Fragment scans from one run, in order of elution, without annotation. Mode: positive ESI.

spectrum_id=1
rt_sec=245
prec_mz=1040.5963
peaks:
1036.619 = 78
1033.589 = 205
1032.578 = 361
1031.594 = 629
781.971 = 68
539.275 = 64
538.273 = 355
537.310 = 63
536.271 = 86
534.286 = 95
533.321 = 69
533.281 = 99
532.296 = 450
525.309 = 60
525.252 = 61
520.276 = 61
517.310 = 192
516.300 = 314
514.284 = 224
499.292 = 233
498.277 = 319
497.281 = 64
484.296 = 61
482.281 = 138
481.286 = 295
480.278 = 1000
462.263 = 125
359.290 = 66

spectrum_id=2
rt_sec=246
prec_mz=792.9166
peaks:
786.826 = 38
670.823 = 45
552.270 = 39
540.250 = 41
538.275 = 55
516.278 = 45
514.296 = 49
500.297 = 50
499.289 = 100
498.287 = 230
496.271 = 118
482.277 = 105
481.281 = 194
480.278 = 1000
479.263 = 75
463.263 = 100
462.269 = 218
460.257 = 68
424.251 = 41
413.208 = 38
355.263 = 68
337.247 = 50
335.139 = 38
279.172 = 128
279.132 = 49
216.095 = 45
177.052 = 41
135.112 = 39

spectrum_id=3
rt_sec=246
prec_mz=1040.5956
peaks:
1033.585 = 170
1032.597 = 498
1031.583 = 723
550.310 = 68
539.281 = 64
538.274 = 338
536.268 = 71
534.294 = 139
533.326 = 82
533.290 = 194
532.293 = 615
531.309 = 63
522.273 = 137
517.307 = 82
516.294 = 278
514.273 = 163
500.283 = 83
499.299 = 131
498.283 = 393
496.275 = 190
482.265 = 118
481.278 = 433
480.278 = 1000
478.258 = 177
464.260 = 94
462.264 = 115
325.274 = 75
126.025 = 66

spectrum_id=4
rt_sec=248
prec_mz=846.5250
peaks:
754.284 = 78
667.362 = 88
663.467 = 80
662.458 = 189
661.457 = 292
660.355 = 80
659.442 = 85
656.349 = 75
590.780 = 58
518.176 = 61
516.297 = 173
499.293 = 74
498.288 = 323
496.270 = 159
482.269 = 110
481.284 = 381
480.277 = 975
480.227 = 64
464.216 = 61
463.256 = 64
462.255 = 184
451.255 = 69
217.113 = 70
207.067 = 92
186.111 = 63
147.167 = 164
146.164 = 1000
146.133 = 57

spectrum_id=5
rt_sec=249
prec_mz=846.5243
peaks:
667.379 = 55
664.359 = 69
662.453 = 163
661.451 = 178
586.794 = 54
586.295 = 56
518.312 = 59
516.289 = 118
499.312 = 79
498.286 = 304
496.279 = 151
482.263 = 129
481.277 = 263
481.240 = 76
480.278 = 917
478.255 = 80
470.262 = 53
463.263 = 95
462.263 = 176
407.150 = 52
355.273 = 69
334.126 = 71
333.161 = 56
187.066 = 54
175.150 = 62
147.166 = 123
146.165 = 1000
126.022 = 70

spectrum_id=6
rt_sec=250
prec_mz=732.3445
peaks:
714.395 = 90
615.255 = 72
499.308 = 145
498.290 = 142
497.272 = 142
496.268 = 134
482.271 = 99
481.281 = 231
480.280 = 1000
478.263 = 123
474.778 = 79
473.758 = 95
464.262 = 104
463.264 = 124
462.267 = 440
450.269 = 65
438.249 = 116
429.217 = 75
418.189 = 65
392.148 = 98
353.255 = 120
278.110 = 102
250.123 = 180
229.151 = 84
187.112 = 73
147.111 = 108
129.104 = 69
126.020 = 228

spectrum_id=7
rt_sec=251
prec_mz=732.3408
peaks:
732.338 = 172
669.292 = 87
517.272 = 82
498.300 = 201
496.273 = 239
482.281 = 119
481.284 = 276
480.277 = 1000
478.264 = 153
477.253 = 95
473.706 = 185
472.777 = 101
471.747 = 79
463.266 = 130
462.261 = 375
438.232 = 90
425.256 = 82
363.176 = 84
337.264 = 108
309.257 = 80
273.158 = 81
250.116 = 81
213.127 = 92
207.112 = 78
173.086 = 81
147.115 = 198
126.023 = 379
120.081 = 258

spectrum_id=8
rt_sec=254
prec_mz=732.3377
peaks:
732.333 = 1000
496.270 = 316
481.277 = 113
480.271 = 218
478.756 = 100
478.253 = 125
476.751 = 98
475.745 = 109
474.773 = 166
473.758 = 95
473.271 = 94
472.767 = 181
472.278 = 93
471.775 = 133
471.255 = 104
462.257 = 116
363.187 = 127
355.257 = 99
353.241 = 118
348.153 = 102
261.121 = 107
258.141 = 96
215.137 = 105
147.114 = 313
136.073 = 135
129.106 = 138
126.022 = 109
120.084 = 212

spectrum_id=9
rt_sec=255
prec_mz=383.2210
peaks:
311.174 = 136
268.158 = 122
246.178 = 128
235.114 = 181
233.161 = 159
219.151 = 171
214.154 = 250
214.118 = 270
197.126 = 149
197.094 = 200
181.104 = 142
175.120 = 121
169.133 = 284
169.096 = 143
166.062 = 115
158.089 = 121
155.091 = 104
147.113 = 214
141.101 = 124
136.075 = 303
130.090 = 147
129.102 = 269
127.085 = 122
121.086 = 127
120.080 = 1000
110.071 = 450
104.052 = 166
84.083 = 120

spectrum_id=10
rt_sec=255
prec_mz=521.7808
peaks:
479.221 = 129
478.249 = 123
462.272 = 186
353.244 = 145
331.696 = 169
265.196 = 227
263.134 = 143
261.116 = 155
229.152 = 153
229.120 = 200
215.135 = 129
214.117 = 115
213.159 = 127
201.120 = 287
187.108 = 116
185.162 = 129
183.148 = 155
173.127 = 122
171.112 = 117
157.103 = 132
157.056 = 116
155.082 = 183
137.081 = 122
136.075 = 1000
129.104 = 135
126.024 = 197
120.082 = 218
110.072 = 133

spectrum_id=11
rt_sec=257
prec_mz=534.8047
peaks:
520.267 = 141
518.255 = 385
498.293 = 193
497.271 = 142
496.264 = 156
480.275 = 410
479.268 = 219
478.261 = 504
463.268 = 218
462.264 = 1000
461.258 = 193
460.249 = 495
411.282 = 166
411.244 = 252
393.209 = 327
353.252 = 147
337.248 = 402
335.236 = 381
284.191 = 219
270.109 = 178
253.152 = 137
229.154 = 144
213.164 = 180
175.117 = 287
171.112 = 363
148.003 = 255
126.022 = 446
86.098 = 393

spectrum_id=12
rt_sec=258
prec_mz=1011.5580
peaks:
517.300 = 63
516.297 = 371
515.284 = 56
514.284 = 195
512.266 = 24
500.293 = 71
499.291 = 195
498.285 = 914
497.273 = 167
496.271 = 496
495.266 = 23
494.257 = 25
482.288 = 64
481.275 = 183
480.275 = 956
479.265 = 87
478.260 = 378
466.282 = 29
465.282 = 63
464.279 = 299
463.267 = 279
462.264 = 1000
461.246 = 30
460.252 = 131
338.252 = 32
337.249 = 103
208.058 = 24
126.024 = 32

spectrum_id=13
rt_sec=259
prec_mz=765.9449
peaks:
518.305 = 30
517.300 = 159
516.298 = 448
514.290 = 35
503.293 = 24
501.298 = 32
500.292 = 66
499.290 = 231
498.286 = 754
497.283 = 22
496.271 = 38
483.278 = 30
482.288 = 82
481.280 = 249
480.277 = 801
480.222 = 44
478.260 = 46
465.284 = 63
464.277 = 198
463.268 = 246
462.267 = 1000
460.258 = 27
337.250 = 116
319.237 = 28

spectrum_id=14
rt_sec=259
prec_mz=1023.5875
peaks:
1020.601 = 35
1018.610 = 55
1017.571 = 82
1016.591 = 179
1015.593 = 230
1014.576 = 45
1013.573 = 120
997.575 = 44
519.294 = 34
518.305 = 70
517.300 = 317
516.299 = 1000
514.276 = 92
510.312 = 38
500.290 = 101
499.289 = 214
498.284 = 819
497.276 = 33
496.273 = 106
482.281 = 72
481.273 = 128
480.275 = 452
478.257 = 68
464.275 = 58
463.269 = 113
462.264 = 235
460.256 = 54
337.249 = 52

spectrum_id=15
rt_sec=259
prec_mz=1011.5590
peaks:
517.300 = 71
516.298 = 356
516.238 = 26
514.279 = 33
500.292 = 33
499.286 = 176
498.285 = 761
497.284 = 27
496.273 = 128
494.244 = 21
483.295 = 26
482.274 = 44
481.276 = 190
480.274 = 724
480.188 = 23
478.257 = 63
476.244 = 23
465.280 = 24
464.274 = 107
463.268 = 173
462.264 = 1000
460.252 = 46
338.257 = 24
337.246 = 114

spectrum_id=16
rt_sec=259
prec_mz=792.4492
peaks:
792.447 = 51
785.427 = 85
557.404 = 43
537.297 = 54
536.352 = 57
535.804 = 94
535.310 = 121
534.807 = 219
516.299 = 179
499.285 = 91
498.283 = 289
483.270 = 57
482.284 = 88
481.283 = 61
480.273 = 438
464.269 = 123
463.264 = 394
462.265 = 1000
393.712 = 52
393.209 = 112
366.168 = 66
337.244 = 120
320.246 = 46
319.236 = 48
284.194 = 252
276.160 = 59
239.172 = 46
219.133 = 45

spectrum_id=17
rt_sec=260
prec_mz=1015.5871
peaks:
999.501 = 23
998.470 = 38
518.296 = 36
517.298 = 74
516.296 = 333
500.292 = 56
499.286 = 172
498.284 = 551
483.291 = 21
482.274 = 73
481.281 = 190
480.274 = 793
478.253 = 34
465.270 = 33
464.267 = 133
463.267 = 326
462.263 = 1000
337.249 = 82

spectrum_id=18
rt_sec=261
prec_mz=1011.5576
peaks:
1006.878 = 43
999.497 = 91
998.512 = 83
741.852 = 30
641.347 = 28
517.306 = 75
516.294 = 279
500.301 = 50
499.290 = 248
498.288 = 666
496.268 = 37
494.241 = 29
492.285 = 47
483.293 = 29
481.279 = 352
480.274 = 757
476.239 = 32
464.273 = 94
464.158 = 55
463.267 = 341
462.266 = 1000
460.249 = 32
441.202 = 61
366.165 = 29
337.254 = 145
263.134 = 44
262.114 = 52
166.077 = 28

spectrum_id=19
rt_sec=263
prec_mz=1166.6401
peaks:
1033.585 = 52
1032.600 = 331
1031.596 = 247
1008.167 = 57
989.084 = 56
977.972 = 64
653.365 = 54
652.363 = 342
652.255 = 48
651.358 = 1000
633.342 = 50
617.376 = 48
532.296 = 54
517.296 = 61
516.297 = 215
500.293 = 97
499.291 = 101
498.282 = 203
482.269 = 56
481.276 = 114
480.273 = 187
463.263 = 76
462.265 = 108

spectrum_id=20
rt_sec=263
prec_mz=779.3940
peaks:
655.380 = 36
538.268 = 69
519.300 = 83
518.292 = 223
517.303 = 203
517.263 = 43
516.295 = 314
501.294 = 201
500.279 = 213
499.292 = 275
498.287 = 395
483.267 = 127
483.209 = 41
482.276 = 254
481.280 = 319
480.276 = 502
466.264 = 67
465.269 = 179
464.269 = 369
463.269 = 687
462.267 = 1000
462.218 = 71
374.143 = 44
338.256 = 95
337.249 = 174
320.242 = 43
319.244 = 43
126.024 = 61

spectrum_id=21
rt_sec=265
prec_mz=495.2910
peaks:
480.276 = 96
463.271 = 67
462.264 = 1000
460.248 = 37
352.153 = 35
338.254 = 44
337.250 = 580
319.239 = 205
314.135 = 25
295.205 = 32
243.167 = 37
241.192 = 35
241.157 = 25
229.156 = 39
227.178 = 70
227.140 = 193
225.162 = 27
219.150 = 53
213.162 = 54
209.131 = 77
208.061 = 100
199.147 = 62
189.161 = 29
185.132 = 28
161.133 = 28
159.115 = 43
126.022 = 198
120.078 = 26

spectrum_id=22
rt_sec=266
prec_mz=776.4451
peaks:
518.300 = 23
517.300 = 73
516.296 = 273
500.288 = 47
499.288 = 179
498.285 = 575
482.277 = 68
481.278 = 214
480.274 = 634
464.264 = 91
463.267 = 286
462.264 = 1000
338.254 = 24
337.248 = 112

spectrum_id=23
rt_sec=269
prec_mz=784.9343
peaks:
572.279 = 32
541.286 = 47
540.283 = 102
539.282 = 177
539.239 = 52
538.275 = 795
522.275 = 36
520.277 = 84
517.305 = 67
516.296 = 265
502.264 = 41
500.296 = 59
499.289 = 126
498.281 = 391
481.274 = 139
480.274 = 453
465.265 = 46
464.264 = 50
463.264 = 307
462.264 = 1000
462.196 = 53
391.206 = 31
338.252 = 33
337.240 = 65
232.074 = 30
217.109 = 38
207.055 = 34
205.095 = 35

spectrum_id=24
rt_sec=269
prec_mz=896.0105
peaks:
850.445 = 94
826.874 = 60
688.345 = 114
687.354 = 88
638.858 = 85
638.358 = 169
637.864 = 580
637.775 = 91
588.371 = 217
561.362 = 64
517.301 = 164
516.312 = 154
499.283 = 87
498.287 = 295
482.278 = 149
481.276 = 182
480.278 = 954
464.264 = 151
463.273 = 268
462.266 = 1000
426.314 = 111
425.307 = 186
338.261 = 68
337.252 = 152
326.238 = 421
232.147 = 69
227.173 = 220
116.073 = 59

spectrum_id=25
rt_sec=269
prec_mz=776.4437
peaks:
518.301 = 39
517.297 = 100
516.296 = 356
500.287 = 70
499.289 = 206
498.285 = 631
482.274 = 61
481.278 = 198
480.275 = 681
464.267 = 78
463.267 = 307
462.265 = 1000
338.252 = 24
337.250 = 97

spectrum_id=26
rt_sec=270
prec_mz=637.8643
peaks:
560.364 = 42
543.353 = 28
490.320 = 28
489.312 = 42
475.298 = 33
462.257 = 43
426.312 = 90
425.310 = 104
397.315 = 64
390.235 = 34
376.222 = 50
362.205 = 81
337.251 = 46
327.248 = 158
326.242 = 543
313.227 = 39
312.228 = 108
263.139 = 32
228.177 = 180
227.175 = 1000
213.159 = 133
200.180 = 111
200.142 = 41
199.179 = 544
175.121 = 51
171.152 = 93
136.076 = 46
86.097 = 44

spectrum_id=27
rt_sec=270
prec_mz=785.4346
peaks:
540.275 = 257
539.284 = 301
538.277 = 1000
538.210 = 74
533.312 = 42
521.269 = 46
520.262 = 86
517.306 = 124
516.297 = 217
516.230 = 55
503.248 = 45
502.254 = 68
500.277 = 61
499.287 = 190
498.281 = 402
481.278 = 189
480.275 = 526
464.264 = 166
463.265 = 345
462.263 = 975
413.265 = 42
338.247 = 63
337.253 = 98
337.231 = 52
319.235 = 65
269.181 = 40
216.100 = 41
207.063 = 48

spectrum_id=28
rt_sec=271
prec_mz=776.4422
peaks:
518.296 = 32
517.297 = 103
516.294 = 305
500.284 = 65
499.287 = 212
498.284 = 624
482.273 = 72
481.278 = 206
480.274 = 692
464.267 = 79
463.267 = 317
462.264 = 1000
338.252 = 33
337.250 = 124
319.240 = 23

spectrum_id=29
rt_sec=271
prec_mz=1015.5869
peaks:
1013.596 = 23
994.564 = 21
538.277 = 30
518.296 = 73
517.295 = 86
517.250 = 30
516.297 = 164
516.240 = 30
500.334 = 24
500.289 = 36
499.290 = 140
498.286 = 554
498.194 = 25
483.288 = 27
482.271 = 51
481.278 = 254
480.274 = 641
465.261 = 46
464.274 = 83
463.269 = 276
462.266 = 1000
374.241 = 27
338.255 = 22
337.248 = 107
320.245 = 33
228.182 = 23
211.137 = 28
129.102 = 27

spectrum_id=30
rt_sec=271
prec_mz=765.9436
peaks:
518.301 = 43
517.299 = 117
516.295 = 273
516.184 = 23
512.261 = 23
504.253 = 26
500.282 = 69
499.288 = 202
498.285 = 517
498.174 = 30
496.278 = 29
483.279 = 36
482.266 = 30
482.233 = 28
481.275 = 148
480.274 = 511
465.273 = 39
464.268 = 85
463.267 = 220
462.265 = 1000
462.192 = 33
462.145 = 34
448.237 = 23
338.249 = 43
337.247 = 132
208.057 = 37
187.109 = 47
187.080 = 23

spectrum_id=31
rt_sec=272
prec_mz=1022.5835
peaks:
1017.557 = 48
1016.614 = 85
1015.572 = 159
1014.589 = 255
1014.518 = 48
1013.591 = 132
1011.553 = 49
518.304 = 121
517.300 = 173
516.298 = 1000
503.202 = 60
500.296 = 56
499.278 = 135
499.230 = 65
498.284 = 860
498.227 = 78
494.193 = 44
489.284 = 50
482.268 = 68
481.278 = 145
480.275 = 583
469.244 = 44
464.267 = 111
463.271 = 139
462.268 = 492
462.166 = 68
352.100 = 48
337.243 = 49

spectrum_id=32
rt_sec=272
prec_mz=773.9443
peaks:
518.299 = 28
517.302 = 88
516.297 = 279
500.290 = 44
499.290 = 187
498.287 = 560
482.275 = 52
481.279 = 203
480.276 = 680
464.268 = 77
463.269 = 306
462.266 = 1000
338.254 = 23
337.251 = 89

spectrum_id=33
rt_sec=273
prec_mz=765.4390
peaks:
673.387 = 30
591.280 = 35
584.257 = 29
545.287 = 27
518.281 = 35
517.306 = 81
516.297 = 327
500.284 = 139
499.284 = 91
498.286 = 523
483.272 = 40
482.273 = 116
481.277 = 171
481.228 = 29
480.273 = 525
465.293 = 27
464.266 = 77
463.269 = 307
462.266 = 1000
444.231 = 107
396.243 = 30
354.171 = 53
352.155 = 32
338.253 = 33
337.262 = 70
329.179 = 27
325.178 = 54
228.136 = 29

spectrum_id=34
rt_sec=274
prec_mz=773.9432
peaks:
518.299 = 37
517.299 = 85
516.297 = 286
500.288 = 62
499.290 = 174
498.286 = 646
482.279 = 48
481.279 = 234
480.276 = 646
464.268 = 78
463.268 = 296
462.265 = 1000
338.252 = 28
337.251 = 100

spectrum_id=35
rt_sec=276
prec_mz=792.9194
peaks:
627.220 = 46
539.300 = 66
538.276 = 260
538.233 = 56
516.304 = 171
516.265 = 53
499.284 = 66
498.287 = 480
488.263 = 43
481.267 = 82
480.276 = 579
480.216 = 64
478.264 = 53
472.245 = 46
465.264 = 45
464.268 = 125
463.268 = 373
462.266 = 1000
379.257 = 47
338.245 = 55
337.256 = 105
319.244 = 63
233.082 = 41
231.171 = 41
230.156 = 41
229.160 = 71
186.079 = 68
126.023 = 71

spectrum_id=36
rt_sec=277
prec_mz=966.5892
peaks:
966.596 = 288
840.493 = 183
839.512 = 416
727.417 = 277
726.420 = 411
708.407 = 150
570.327 = 172
553.304 = 107
538.281 = 229
517.309 = 179
516.301 = 556
514.307 = 170
513.303 = 257
499.284 = 278
498.291 = 788
496.256 = 101
481.280 = 327
480.279 = 646
464.273 = 184
463.273 = 324
462.264 = 860
450.255 = 161
385.240 = 146
357.249 = 359
337.247 = 147
314.202 = 150
244.164 = 1000
207.060 = 130

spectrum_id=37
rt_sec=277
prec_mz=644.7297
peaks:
641.447 = 180
640.435 = 193
627.346 = 205
569.391 = 229
546.846 = 183
481.279 = 195
462.265 = 470
453.242 = 204
413.205 = 212
412.253 = 207
385.246 = 165
357.246 = 324
342.181 = 192
327.202 = 242
325.186 = 478
314.210 = 236
313.192 = 187
297.192 = 277
297.163 = 192
296.198 = 444
245.166 = 291
244.164 = 1000
215.140 = 226
212.103 = 587
201.121 = 536
187.141 = 157
120.080 = 168
86.099 = 559

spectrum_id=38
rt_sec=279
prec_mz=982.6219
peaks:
818.746 = 23
538.277 = 29
520.271 = 24
518.303 = 64
517.305 = 80
516.294 = 247
500.285 = 54
499.287 = 140
498.287 = 659
498.201 = 25
483.281 = 27
482.268 = 53
481.283 = 246
480.278 = 741
480.204 = 28
466.280 = 30
464.264 = 36
463.271 = 263
462.267 = 1000
431.322 = 28
413.305 = 39
338.249 = 29
337.251 = 102
326.228 = 33
319.242 = 34
229.153 = 37
208.059 = 25
190.050 = 28

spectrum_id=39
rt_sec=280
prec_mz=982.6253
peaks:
980.410 = 30
727.878 = 25
539.291 = 23
520.263 = 25
517.304 = 84
517.233 = 25
516.297 = 308
514.243 = 25
513.276 = 33
500.305 = 40
499.295 = 94
498.287 = 548
482.272 = 62
481.285 = 205
480.278 = 725
478.277 = 25
464.267 = 74
463.270 = 194
462.268 = 1000
444.240 = 38
431.302 = 30
430.294 = 31
413.297 = 63
337.253 = 61
327.235 = 35
326.245 = 30
208.065 = 38
177.056 = 31

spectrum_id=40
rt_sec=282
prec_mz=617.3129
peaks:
615.169 = 228
502.301 = 189
469.245 = 167
468.243 = 224
405.207 = 406
387.194 = 181
359.198 = 197
355.125 = 305
343.162 = 190
338.112 = 216
337.108 = 427
334.175 = 226
332.085 = 287
331.075 = 1000
329.061 = 311
318.178 = 286
242.088 = 189
235.107 = 724
233.161 = 221
229.154 = 394
217.135 = 195
207.112 = 512
173.130 = 199
159.095 = 384
147.046 = 182
136.073 = 244
129.099 = 164
120.082 = 213

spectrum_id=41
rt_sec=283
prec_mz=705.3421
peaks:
481.277 = 54
480.280 = 133
463.272 = 87
462.270 = 184
355.262 = 66
337.253 = 185
331.080 = 60
320.248 = 52
319.241 = 59
315.142 = 53
314.162 = 80
263.141 = 43
261.158 = 50
245.086 = 44
244.166 = 48
235.111 = 44
217.132 = 76
213.125 = 91
211.148 = 43
209.064 = 137
208.060 = 1000
201.127 = 65
190.048 = 469
162.054 = 356
159.092 = 76
147.114 = 41
146.064 = 46
126.023 = 182

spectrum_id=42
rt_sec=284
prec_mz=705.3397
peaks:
480.274 = 122
463.266 = 40
462.265 = 171
391.169 = 42
355.259 = 66
338.246 = 38
337.255 = 109
331.089 = 62
319.237 = 41
314.135 = 36
302.145 = 33
287.141 = 40
244.171 = 34
241.156 = 34
229.152 = 37
215.133 = 56
213.169 = 33
209.062 = 108
208.059 = 1000
199.066 = 42
190.051 = 371
187.105 = 35
175.116 = 45
163.059 = 33
162.055 = 346
159.095 = 49
129.102 = 33
126.022 = 200

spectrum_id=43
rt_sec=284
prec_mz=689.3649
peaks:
686.383 = 160
633.365 = 90
632.370 = 257
542.275 = 83
532.279 = 89
531.786 = 168
514.243 = 92
498.286 = 89
480.276 = 118
463.259 = 86
448.221 = 91
431.206 = 83
339.164 = 102
316.147 = 156
261.150 = 131
247.101 = 96
245.121 = 150
229.146 = 104
219.147 = 82
217.133 = 110
203.099 = 110
188.109 = 114
187.106 = 1000
177.052 = 81
160.114 = 93
159.112 = 555
126.026 = 133
120.081 = 237

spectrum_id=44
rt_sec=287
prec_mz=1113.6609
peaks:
559.338 = 23
558.345 = 50
557.333 = 86
556.330 = 260
540.333 = 27
539.322 = 33
538.316 = 80
523.330 = 44
522.321 = 236
521.312 = 270
520.308 = 1000
504.315 = 25
503.297 = 39
502.298 = 147
395.291 = 24

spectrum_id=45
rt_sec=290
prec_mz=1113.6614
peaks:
1110.575 = 26
578.306 = 42
558.345 = 112
557.336 = 152
556.328 = 318
556.241 = 38
541.327 = 33
540.332 = 85
539.314 = 49
538.320 = 122
524.332 = 73
523.325 = 297
522.319 = 877
521.314 = 332
521.261 = 39
520.309 = 1000
505.313 = 52
504.310 = 162
503.289 = 41
502.298 = 135
480.281 = 34
480.249 = 30
377.280 = 33
366.160 = 26
336.117 = 33
229.155 = 26
208.058 = 35
177.049 = 25

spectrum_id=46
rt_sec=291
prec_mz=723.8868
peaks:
722.353 = 74
644.347 = 74
520.311 = 78
489.213 = 78
480.272 = 116
479.261 = 81
462.232 = 93
454.290 = 95
393.253 = 70
391.227 = 107
330.167 = 67
287.150 = 97
231.088 = 74
230.118 = 76
229.158 = 103
228.131 = 131
218.122 = 143
217.118 = 1000
216.140 = 81
207.066 = 82
203.066 = 149
201.126 = 129
199.152 = 75
199.106 = 67
187.114 = 75
185.132 = 82
175.114 = 67
120.076 = 85

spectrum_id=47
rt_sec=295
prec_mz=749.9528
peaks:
501.306 = 22
500.297 = 98
484.294 = 35
483.290 = 106
482.292 = 322
467.284 = 22
466.280 = 87
465.282 = 303
464.279 = 1000
462.268 = 22

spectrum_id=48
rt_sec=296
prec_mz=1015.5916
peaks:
999.596 = 52
524.305 = 23
523.279 = 57
522.284 = 77
517.310 = 57
516.305 = 92
515.301 = 29
514.286 = 28
504.277 = 29
501.311 = 29
500.302 = 142
499.293 = 80
498.288 = 177
498.232 = 28
484.297 = 43
483.289 = 125
482.290 = 478
481.275 = 147
480.279 = 214
466.281 = 113
465.284 = 293
464.281 = 1000
463.268 = 105
462.264 = 365
446.247 = 25
337.251 = 34
334.086 = 24
126.025 = 29

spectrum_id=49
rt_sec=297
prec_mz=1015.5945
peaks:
1001.616 = 20
1000.614 = 21
999.608 = 38
965.518 = 21
523.296 = 29
522.291 = 81
520.282 = 29
517.297 = 44
516.303 = 84
505.294 = 27
504.277 = 32
502.293 = 34
501.303 = 30
500.298 = 115
499.290 = 64
498.286 = 202
484.296 = 54
483.293 = 115
483.250 = 23
482.294 = 305
481.277 = 74
480.279 = 272
467.278 = 47
466.285 = 78
465.284 = 257
464.283 = 1000
463.268 = 58
462.263 = 158

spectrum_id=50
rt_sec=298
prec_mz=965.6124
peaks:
712.855 = 85
555.263 = 65
523.277 = 69
522.280 = 154
501.287 = 79
482.296 = 482
467.316 = 97
466.311 = 389
466.191 = 132
465.283 = 453
464.333 = 88
464.279 = 1000
449.314 = 83
448.312 = 229
434.258 = 88
432.321 = 78
431.295 = 127
430.295 = 344
412.275 = 230
408.305 = 87
373.298 = 88
372.287 = 82
337.248 = 101
245.131 = 99
217.136 = 125
215.138 = 96
204.056 = 66
129.099 = 73

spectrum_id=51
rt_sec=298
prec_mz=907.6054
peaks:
907.611 = 59
500.298 = 94
486.261 = 47
483.296 = 90
482.296 = 154
466.281 = 106
465.283 = 186
464.278 = 665
437.343 = 49
409.312 = 190
408.309 = 1000
405.233 = 49
391.301 = 105
390.302 = 365
374.300 = 55
373.292 = 287
372.288 = 873
355.292 = 135
354.279 = 873
338.260 = 60
337.251 = 191
288.129 = 49
275.205 = 56
227.108 = 47
177.050 = 55
166.078 = 50
126.024 = 50
122.024 = 49

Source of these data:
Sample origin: Mus musculus
Instrument: maXis
Preparation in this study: Frozen tissue extracted with methanol-water (7:3), sulfadimethoxine internal standard; reverse phase C18 LC, ESI positive, maXis Impact HD QTOF.
Sample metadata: treatment: vehicle gavage; background: antibiotic treated (ampicillin, vancomycin, neomycin, metronidazole); method: C18 reverse phase, ESI positive, maXis Impact HD; material: ileum; health: healthy; extract: methanol-water (7:3)
Project: Antibiotic Mice All Tissue
Accession: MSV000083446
